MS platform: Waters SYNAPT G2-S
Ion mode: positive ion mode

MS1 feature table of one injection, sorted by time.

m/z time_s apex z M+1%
774.3951 891 3.0e3 - -
833.4192 891 3.0e3 - -
838.4253 891 2.5e3 - -
849.4226 891 2.4e3 - -
832.5003 891 2.3e3 - -
846.2623 894 4.2e3 - -
763.6506 894 3.6e3 - -
817.8705 894 3.1e3 - -
831.1336 894 2.3e3 - -
793.4023 894 2.3e3 - -
824.8395 899 2.5e3 - -
830.4097 899 2.2e3 - -
348.0693 899 2.2e3 - -
769.1422 903 4.6e3 - -
759.8071 903 4.3e3 - -
769.0629 903 4.3e3 - -
773.3926 903 3.6e3 - -
635.1380 903 2.9e3 - -
798.1598 903 2.8e3 - -
816.4181 903 2.8e3 - -
771.1516 903 2.0e3 - -
814.4240 908 5.7e3 - -
689.1192 908 5.7e3 - -
746.5582 908 5.3e3 - -
759.9703 908 5.0e3 - -
769.3280 908 4.7e3 - -
827.4186 908 4.3e3 - -
829.0490 908 4.1e3 - -
746.3728 908 3.8e3 - -
688.9690 908 3.7e3 - -
828.6005 908 3.7e3 - -
845.8517 908 3.3e3 - -
794.4045 908 3.2e3 2 66
515.7655 908 2.9e3 - -
771.3357 908 2.7e3 - -
814.5951 908 2.5e3 - -
705.2211 908 2.1e3 - -
638.7280 908 1.8e3 - -
746.2109 912 6.8e3 2 54
746.6341 912 5.8e3 - -
